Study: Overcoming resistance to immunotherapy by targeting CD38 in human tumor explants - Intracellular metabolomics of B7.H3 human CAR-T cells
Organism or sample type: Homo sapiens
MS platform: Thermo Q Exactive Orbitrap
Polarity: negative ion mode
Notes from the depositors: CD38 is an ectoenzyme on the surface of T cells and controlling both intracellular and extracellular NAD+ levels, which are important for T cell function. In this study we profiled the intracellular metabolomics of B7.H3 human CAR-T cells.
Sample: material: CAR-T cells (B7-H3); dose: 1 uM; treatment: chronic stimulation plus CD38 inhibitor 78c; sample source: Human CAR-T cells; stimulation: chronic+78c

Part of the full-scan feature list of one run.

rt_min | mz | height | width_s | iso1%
10.72 | 390.048 | 1.7e5 | 8 | -
10.72 | 404.044 | 1.6e5 | 9 | 39
10.74 | 390.981 | 1.4e6 | 80 | 16
10.74 | 258.061 | 1.1e6 | 9 | 13
10.74 | 194.006 | 5.1e5 | 9 | -
10.74 | 468.958 | 4.7e5 | 21 | 24
10.74 | 386.034 | 3.4e5 | 7 | -
10.74 | 240.051 | 2.6e5 | 13 | -
10.74 | 198.040 | 2.3e5 | 12 | -
10.74 | 212.056 | 2.3e5 | 15 | -
10.74 | 324.033 | 2.0e5 | 6 | -
10.74 | 546.935 | 1.8e5 | 22 | -
10.74 | 312.093 | 1.8e5 | 9 | -
10.74 | 322.044 | 1.8e5 | 12 | -
10.76 | 86.025 | 1.4e6 | 12 | -
10.76 | 302.051 | 1.0e6 | 9 | 15
10.76 | 371.025 | 1.0e6 | 13 | -
10.76 | 110.024 | 5.0e5 | 30 | -
10.76 | 126.019 | 4.4e5 | 11 | -
10.76 | 450.947 | 3.3e5 | 24 | -
10.76 | 442.962 | 3.0e5 | 9 | -
10.76 | 362.035 | 2.6e5 | 8 | -
10.76 | 194.045 | 1.9e5 | 16 | -
10.76 | 372.039 | 1.8e5 | 12 | -
10.76 | 284.973 | 1.7e5 | 11 | -
10.76 | 196.025 | 1.7e5 | 14 | -
10.76 | 255.014 | 1.6e5 | 23 | -
10.78 | 226.035 | 7.0e5 | 11 | -
10.78 | 170.009 | 5.4e5 | 9 | -
10.78 | 182.045 | 2.3e5 | 12 | -
10.78 | 364.985 | 1.9e5 | 15 | -
10.78 | 238.035 | 1.6e5 | 12 | -
10.80 | 395.027 | 1.3e6 | 28 | 14
10.80 | 376.020 | 4.0e5 | 16 | -
10.82 | 217.035 | 1.4e6 | 15 | 9
10.82 | 127.003 | 1.2e6 | 11 | -
10.82 | 178.051 | 5.9e5 | 13 | -
10.82 | 170.045 | 5.8e5 | 15 | -
10.82 | 222.040 | 3.0e5 | 14 | -
10.84 | 369.031 | 5.3e5 | 14 | -
10.84 | 205.035 | 3.8e5 | 13 | -
10.84 | 394.031 | 3.5e5 | 16 | -
10.84 | 221.030 | 3.2e5 | 15 | -
10.84 | 136.040 | 2.0e5 | 25 | -
10.84 | 198.985 | 1.6e5 | 12 | -
10.86 | 337.088 | 1.6e6 | 20 | 12
10.86 | 277.056 | 1.3e6 | 21 | -
10.86 | 206.030 | 6.4e5 | 12 | -
10.86 | 236.041 | 5.9e5 | 13 | -
10.86 | 142.014 | 5.5e5 | 14 | -
10.86 | 363.001 | 4.9e5 | 11 | -
10.86 | 261.024 | 3.6e5 | 16 | -
10.86 | 387.041 | 1.9e5 | 15 | -
10.86 | 203.019 | 1.9e5 | 26 | -
10.86 | 479.067 | 1.7e5 | 16 | -
10.86 | 131.035 | 1.7e5 | 16 | -
10.86 | 162.960 | 1.7e5 | 27 | -
10.88 | 279.072 | 1.6e6 | 12 | 11
10.88 | 363.068 | 9.7e5 | 12 | -
10.88 | 175.024 | 7.4e5 | 21 | -
10.88 | 379.068 | 6.1e5 | 9 | -
10.88 | 168.990 | 5.6e5 | 9 | -
10.88 | 397.079 | 5.3e5 | 9 | -
10.88 | 259.022 | 5.1e5 | 19 | -
10.88 | 351.037 | 5.1e5 | 11 | -
10.88 | 407.083 | 4.9e5 | 16 | 25
10.88 | 333.027 | 4.6e5 | 9 | -
10.88 | 205.052 | 3.7e5 | 12 | -
10.88 | 319.011 | 3.6e5 | 7 | -
10.88 | 187.024 | 3.5e5 | 18 | -
10.88 | 235.991 | 3.5e5 | 10 | -
10.88 | 299.014 | 3.5e5 | 10 | -
10.88 | 537.084 | 2.1e5 | 10 | -
10.88 | 204.014 | 2.0e5 | 12 | -
10.88 | 215.032 | 2.0e5 | 12 | -
10.88 | 189.004 | 1.6e5 | 18 | -
10.90 | 236.987 | 1.3e6 | 10 | -
10.90 | 364.056 | 1.3e6 | 8 | -
10.90 | 358.955 | 1.2e6 | 13 | 13
10.90 | 314.965 | 9.1e5 | 10 | 12
10.90 | 321.063 | 9.0e5 | 8 | -
10.90 | 323.061 | 8.4e5 | 15 | 14
10.90 | 201.037 | 7.7e5 | 10 | -
10.90 | 291.083 | 5.8e5 | 12 | -
10.90 | 125.024 | 4.2e5 | 18 | -
10.90 | 523.068 | 4.2e5 | 9 | -
10.90 | 357.958 | 3.0e5 | 14 | -
10.90 | 313.968 | 2.8e5 | 8 | -
10.90 | 242.054 | 2.5e5 | 9 | -
10.90 | 708.023 | 2.3e5 | 12 | -
10.90 | 279.981 | 2.3e5 | 14 | -
10.90 | 293.068 | 2.3e5 | 8 | -
10.90 | 320.067 | 2.2e5 | 6 | -
10.90 | 208.993 | 2.2e5 | 16 | -
10.90 | 378.072 | 2.1e5 | 7 | -
10.90 | 231.014 | 2.1e5 | 14 | -
10.90 | 441.068 | 1.8e5 | 16 | -
10.90 | 429.078 | 1.7e5 | 13 | -
10.90 | 443.032 | 1.6e5 | 9 | -
10.92 | 283.029 | 1.3e6 | 12 | -
10.92 | 361.007 | 9.8e5 | 12 | 17
10.92 | 367.105 | 5.5e5 | 8 | -
10.92 | 359.119 | 5.0e5 | 9 | -
10.92 | 531.053 | 3.5e5 | 9 | -
10.92 | 353.506 | 2.7e5 | 8 | -
10.92 | 360.010 | 2.7e5 | 10 | -
10.92 | 277.032 | 2.5e5 | 9 | -
10.92 | 392.903 | 2.3e5 | 14 | -
10.92 | 221.012 | 2.2e5 | 14 | -
10.92 | 367.039 | 2.0e5 | 15 | -
10.92 | 169.014 | 1.9e5 | 20 | -
10.92 | 285.018 | 1.6e5 | 8 | -
10.94 | 161.045 | 1.4e6 | 12 | 7
10.94 | 170.993 | 1.0e6 | 13 | 9
10.94 | 280.977 | 9.3e5 | 15 | -
10.94 | 124.988 | 7.3e5 | 12 | -
10.94 | 174.947 | 6.4e5 | 14 | -
10.94 | 78.959 | 6.1e5 | 16 | -
10.94 | 213.051 | 4.9e5 | 10 | -
10.94 | 293.051 | 4.5e5 | 18 | -
10.94 | 427.036 | 4.2e5 | 12 | -
10.94 | 282.033 | 3.2e5 | 12 | -
10.94 | 233.030 | 3.0e5 | 25 | -
10.94 | 505.012 | 3.0e5 | 12 | -
10.94 | 436.932 | 2.9e5 | 14 | -
10.94 | 151.051 | 2.8e5 | 12 | -
10.94 | 263.040 | 2.8e5 | 17 | -
10.94 | 409.098 | 2.7e5 | 24 | -
10.94 | 297.025 | 2.7e5 | 12 | -
10.94 | 261.061 | 2.6e5 | 12 | -
10.94 | 449.030 | 2.6e5 | 10 | -
10.94 | 241.030 | 2.3e5 | 12 | -
10.94 | 183.041 | 2.0e5 | 19 | -
10.94 | 549.953 | 1.9e5 | 13 | -
10.94 | 286.970 | 1.8e5 | 12 | -
10.94 | 170.997 | 1.6e5 | 25 | -
10.94 | 139.051 | 1.6e5 | 12 | -
10.96 | 142.998 | 1.4e6 | 12 | 8
10.96 | 140.983 | 8.1e5 | 12 | -
10.96 | 461.057 | 6.3e5 | 13 | 19
10.96 | 288.949 | 5.0e5 | 18 | -
10.96 | 141.019 | 4.1e5 | 15 | -
10.96 | 545.967 | 4.1e5 | 16 | 23
10.96 | 264.473 | 4.1e5 | 12 | -
10.96 | 259.045 | 4.0e5 | 13 | -
10.96 | 257.041 | 3.8e5 | 13 | -
10.96 | 549.937 | 3.4e5 | 13 | 30
10.96 | 243.014 | 3.2e5 | 18 | -
10.96 | 527.008 | 3.1e5 | 9 | -
10.96 | 229.035 | 2.9e5 | 16 | -
10.96 | 252.924 | 2.3e5 | 14 | -
10.96 | 234.913 | 2.2e5 | 12 | -
10.96 | 625.948 | 2.0e5 | 12 | -
10.96 | 215.019 | 1.9e5 | 29 | -
10.96 | 609.964 | 1.7e5 | 12 | -
10.96 | 335.062 | 1.7e5 | 21 | -
10.96 | 335.025 | 1.6e5 | 16 | -
10.98 | 445.053 | 1.1e6 | 10 | 12
10.98 | 516.972 | 4.5e5 | 10 | 28
10.98 | 558.911 | 4.3e5 | 14 | -
10.98 | 321.046 | 4.2e5 | 23 | -
10.98 | 213.040 | 4.0e5 | 13 | -
10.98 | 431.046 | 3.3e5 | 15 | -
10.98 | 195.029 | 2.8e5 | 14 | -
10.98 | 421.062 | 2.5e5 | 12 | -
10.98 | 583.966 | 2.2e5 | 9 | -
11.00 | 367.051 | 3.9e5 | 10 | -
11.00 | 278.951 | 3.0e5 | 16 | -
11.00 | 289.032 | 2.6e5 | 9 | -
11.00 | 198.004 | 1.6e5 | 19 | -
11.01 | 185.009 | 1.3e6 | 12 | 9
11.01 | 257.030 | 6.8e5 | 13 | -
11.01 | 210.972 | 3.2e5 | 20 | -
11.01 | 266.087 | 2.7e5 | 10 | -
11.03 | 201.004 | 9.0e5 | 12 | 9
11.03 | 247.045 | 6.4e5 | 10 | -
11.03 | 134.047 | 6.1e5 | 41 | -
11.03 | 380.063 | 3.4e5 | 14 | -
11.03 | 307.030 | 3.3e5 | 13 | -
11.03 | 186.004 | 3.1e5 | 9 | -
11.03 | 346.055 | 3.0e5 | 17 | -
11.03 | 194.905 | 2.9e5 | 17 | -
11.03 | 465.088 | 2.3e5 | 12 | -
11.03 | 281.051 | 2.2e5 | 16 | -
11.03 | 284.040 | 1.8e5 | 20 | -
11.03 | 199.024 | 1.7e5 | 22 | -
11.03 | 231.050 | 1.6e5 | 15 | -
11.05 | 146.993 | 6.3e5 | 7 | -
11.05 | 395.063 | 6.0e5 | 14 | -
11.05 | 273.025 | 5.5e5 | 15 | -
11.05 | 149.009 | 5.3e5 | 9 | -
11.05 | 466.942 | 5.0e5 | 8 | -
11.05 | 476.072 | 2.4e5 | 9 | -
11.05 | 249.061 | 2.3e5 | 9 | -
11.05 | 391.088 | 1.7e5 | 19 | -
11.05 | 292.891 | 1.6e5 | 9 | -
11.05 | 194.939 | 1.6e5 | 26 | -
11.05 | 270.025 | 1.6e5 | 15 | -
11.07 | 477.068 | 8.5e5 | 9 | 22
11.07 | 88.988 | 8.0e5 | 41 | -
